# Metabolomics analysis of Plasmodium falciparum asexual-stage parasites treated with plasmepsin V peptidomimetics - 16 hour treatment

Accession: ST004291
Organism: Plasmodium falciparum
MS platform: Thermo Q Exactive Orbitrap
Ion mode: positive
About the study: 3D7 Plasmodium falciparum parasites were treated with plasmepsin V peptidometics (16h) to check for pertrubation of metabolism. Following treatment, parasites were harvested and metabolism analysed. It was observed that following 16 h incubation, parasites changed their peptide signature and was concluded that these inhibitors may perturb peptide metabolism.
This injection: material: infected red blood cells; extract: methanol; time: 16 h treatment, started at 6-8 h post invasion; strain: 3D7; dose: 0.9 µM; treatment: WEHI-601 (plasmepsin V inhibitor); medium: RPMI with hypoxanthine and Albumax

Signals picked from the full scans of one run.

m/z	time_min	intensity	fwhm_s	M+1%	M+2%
214.879	17.88	4.9e4	43	-	-
340.293	17.90	5.7e4	8	-	-
340.190	17.90	4.8e4	4	39	-
497.336	17.90	4.4e4	15	-	-
212.116	17.90	3.9e4	47	-	-
177.957	17.91	8.8e4	60	-	-
462.850	17.91	4.1e4	10	-	-
120.966	17.96	3.8e4	8	-	-
244.201	18.01	4.1e4	17	-	-
340.179	18.03	4.0e4	8	-	-
227.212	18.03	3.6e4	10	-	-
340.327	18.05	6.0e4	12	-	-
218.984	18.06	1.3e5	51	-	-
1032.358	18.08	7.5e4	18	-	-
195.968	18.10	8.0e4	51	-	-
130.933	18.10	5.1e4	32	-	-
275.935	18.10	4.9e4	40	-	-
162.929	18.13	3.9e4	5	-	-
340.717	18.15	3.7e4	23	-	-
96.957	18.18	3.8e4	31	-	-
168.989	18.25	5.3e4	14	-	-
212.079	18.28	4.3e4	35	-	-
375.223	18.35	6.3e4	12	-	-
302.565	18.35	5.1e4	18	-	-
188.115	18.37	1.5e5	16	21	-
453.410	18.37	5.5e4	18	-	-
158.913	18.37	3.7e4	39	-	-
285.742	18.40	4.6e4	24	-	-
340.717	18.48	3.8e4	5	-	-
340.328	18.52	6.5e4	16	-	-
227.213	18.52	4.1e4	18	-	-
310.008	18.55	1.4e5	14	8	-
351.249	18.55	5.1e4	10	-	-
314.964	18.57	4.5e4	12	-	-
162.076	18.57	4.0e4	51	-	-
378.057	18.58	1.6e5	13	12	-
394.028	18.58	1.2e5	15	-	-
491.994	18.58	7.4e4	13	-	-
340.293	18.58	6.2e4	32	-	-
173.081	18.58	6.0e4	141	-	-
513.976	18.58	5.2e4	13	-	-
529.947	18.58	3.7e4	12	-	-
148.060	18.60	3.6e4	15	-	-
606.083	18.62	1.1e5	14	-	-
342.265	18.63	4.8e4	14	-	-
340.717	18.65	4.6e4	16	-	-
218.974	18.67	1.4e5	25	-	-
349.892	18.67	4.4e4	16	-	-
366.909	18.70	4.7e4	7	-	-
292.941	18.72	1.0e5	17	-	-
176.961	18.72	7.5e4	19	-	-
383.216	18.72	4.4e4	14	-	-
195.959	18.73	4.8e4	34	-	-
153.957	18.75	3.8e4	24	-	-
177.948	18.77	4.9e4	25	-	-
275.924	18.77	3.9e4	32	-	-
293.935	18.77	3.8e4	13	-	-
142.938	18.77	3.7e4	29	-	-
260.001	18.79	5.1e4	15	-	-
316.951	18.79	4.2e4	12	-	-
236.985	18.80	7.1e4	26	-	-
158.154	18.82	4.6e4	35	-	-
199.930	18.82	4.0e4	12	-	-
132.102	18.89	4.6e4	137	-	-
326.280	18.92	3.7e4	13	-	-
226.180	18.94	4.8e4	93	-	-
227.151	18.97	4.3e4	8	-	-
285.742	18.99	5.3e4	36	-	-
340.191	18.99	4.9e4	12	-	-
151.096	19.02	5.3e4	58	-	-
223.096	19.04	1.5e5	386	-	-
268.104	19.04	8.1e4	291	-	-
413.790	19.04	7.4e4	21	-	-
453.277	19.04	6.6e4	242	-	-
340.203	19.04	4.8e4	57	-	-
340.717	19.04	4.6e4	9	-	-
193.143	19.04	4.1e4	19	-	-
177.054	19.04	3.9e4	23	-	-
424.102	19.05	8.8e4	13	-	-
229.181	19.07	8.8e4	283	-	-
340.191	19.09	6.0e4	6	38	-
340.315	19.09	5.7e4	30	-	-
250.051	19.09	3.9e4	23	-	-
183.065	19.10	5.2e4	19	-	-
166.050	19.12	2.5e5	338	-	-
167.034	19.12	1.0e5	301	-	-
306.093	19.12	6.0e4	12	-	-
234.077	19.12	5.1e4	40	-	-
163.075	19.12	3.7e4	4	-	-
452.358	19.14	5.5e4	20	-	-
272.233	19.14	3.7e4	25	-	-
136.931	19.17	4.5e4	41	-	-
222.112	19.17	4.3e4	39	-	-
340.302	19.19	9.6e4	383	-	-
227.199	19.19	5.8e4	122	-	-
340.293	19.21	6.0e4	43	-	-
497.336	19.21	3.9e4	13	-	-
398.324	19.21	3.6e4	4	46	-
276.196	19.29	7.3e4	187	-	-
218.110	19.29	5.0e4	94	-	-
